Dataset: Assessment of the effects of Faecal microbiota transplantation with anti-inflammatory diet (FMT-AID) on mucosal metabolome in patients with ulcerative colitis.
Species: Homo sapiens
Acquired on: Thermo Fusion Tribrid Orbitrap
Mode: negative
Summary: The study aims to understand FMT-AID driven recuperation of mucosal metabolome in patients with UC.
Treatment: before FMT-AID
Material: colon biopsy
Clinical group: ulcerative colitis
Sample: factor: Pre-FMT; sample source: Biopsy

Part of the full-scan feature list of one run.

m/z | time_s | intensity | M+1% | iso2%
205.0718 | 483 | 3.6e4 | - | -
269.1033 | 483 | 2.3e4 | - | -
471.2827 | 483 | 2.1e4 | - | -
461.2408 | 483 | 1.6e4 | - | -
175.0975 | 483 | 1.5e4 | - | -
424.1551 | 483 | 1.4e4 | - | -
192.9935 | 483 | 1.2e4 | - | -
615.7372 | 483 | 1.1e4 | 65 | -
258.0985 | 483 | 8.5e3 | - | -
181.0506 | 483 | 8.3e3 | - | -
375.8780 | 483 | 6.8e3 | - | -
455.0976 | 483 | 6.7e3 | - | -
151.0399 | 484 | 1.1e5 | 8 | -
227.0926 | 484 | 5.6e4 | - | -
356.2557 | 484 | 2.6e4 | - | -
197.0819 | 484 | 2.5e4 | - | -
168.0302 | 484 | 2.2e4 | - | -
259.1189 | 484 | 8.1e3 | - | -
259.9338 | 484 | 7.4e3 | - | -
205.0871 | 484 | 6.8e3 | - | -
311.9346 | 484 | 6.2e3 | - | -
115.0035 | 484 | 5.8e3 | - | -
443.2190 | 486 | 9.3e4 | 27 | -
506.2146 | 486 | 4.9e4 | - | -
787.4577 | 486 | 3.6e4 | - | -
385.1620 | 486 | 3.2e4 | - | -
479.1957 | 486 | 2.3e4 | - | -
922.5413 | 486 | 1.4e4 | - | -
238.9318 | 486 | 9.9e3 | - | -
485.2982 | 486 | 9.1e3 | - | -
452.9232 | 486 | 8.5e3 | - | -
261.0076 | 486 | 8.3e3 | - | -
242.1763 | 486 | 7.8e3 | - | -
164.0433 | 486 | 7.0e3 | - | -
458.8619 | 486 | 6.6e3 | - | -
468.2465 | 488 | 8.6e4 | 18 | -
217.1082 | 488 | 4.5e4 | - | -
237.0770 | 488 | 1.5e4 | - | -
396.8912 | 488 | 8.6e3 | - | -
179.0713 | 488 | 7.5e3 | - | -
306.9193 | 488 | 7.3e3 | - | -
240.0570 | 488 | 6.5e3 | - | -
333.1113 | 490 | 1.1e5 | - | -
335.1082 | 490 | 3.3e4 | - | -
360.1302 | 490 | 3.3e4 | - | -
659.7862 | 490 | 3.1e4 | - | -
303.1388 | 490 | 2.3e4 | - | -
457.3035 | 490 | 2.2e4 | - | -
200.1292 | 490 | 2.0e4 | - | -
828.4006 | 490 | 1.9e4 | - | -
323.1502 | 490 | 1.4e4 | - | -
163.0611 | 490 | 8.6e3 | - | -
213.9639 | 490 | 8.3e3 | - | -
68.9955 | 490 | 7.9e3 | - | -
369.2185 | 491 | 6.7e4 | - | -
200.0929 | 491 | 3.9e4 | - | -
322.1145 | 491 | 3.2e4 | - | -
325.1659 | 491 | 2.4e4 | - | -
204.9813 | 491 | 2.1e4 | - | -
91.0008 | 491 | 1.2e4 | - | -
265.0719 | 491 | 1.1e4 | - | -
174.9604 | 491 | 7.5e3 | - | -
283.1553 | 491 | 7.1e3 | - | -
127.0035 | 491 | 6.8e3 | - | -
91.0551 | 491 | 6.1e3 | - | -
879.9280 | 493 | 5.9e4 | 97 | -
91.0126 | 493 | 3.8e4 | - | -
134.8945 | 493 | 3.8e4 | - | -
528.2677 | 493 | 2.4e4 | - | -
373.1295 | 493 | 1.9e4 | - | -
229.1082 | 493 | 1.1e4 | - | -
281.1397 | 493 | 1.1e4 | - | -
224.0024 | 493 | 8.5e3 | - | -
207.9676 | 493 | 7.3e3 | - | -
317.1144 | 495 | 1.7e4 | - | -
297.0364 | 495 | 1.3e4 | - | -
745.3089 | 495 | 1.1e4 | - | -
132.0746 | 495 | 6.5e3 | - | -
585.2718 | 497 | 2.0e4 | - | -
91.0067 | 497 | 1.8e4 | - | -
319.1301 | 497 | 1.7e4 | - | -
390.2401 | 497 | 1.1e4 | - | -
183.0047 | 497 | 7.6e3 | - | -
149.0607 | 499 | 1.2e5 | 9 | -
121.0657 | 499 | 8.0e4 | - | -
390.9962 | 499 | 7.3e4 | - | -
292.9761 | 499 | 6.9e4 | - | -
289.0388 | 499 | 6.7e4 | - | -
251.0094 | 499 | 5.7e4 | - | -
477.0783 | 499 | 5.2e4 | - | -
471.0614 | 499 | 3.6e4 | - | -
369.9995 | 499 | 2.9e4 | - | -
234.0773 | 499 | 2.5e4 | - | -
539.0489 | 499 | 2.3e4 | - | -
383.9789 | 499 | 2.1e4 | - | -
545.0660 | 499 | 2.1e4 | - | -
359.1350 | 499 | 2.0e4 | - | -
207.0300 | 499 | 1.8e4 | - | -
147.0087 | 499 | 1.6e4 | - | -
77.0394 | 499 | 1.4e4 | - | -
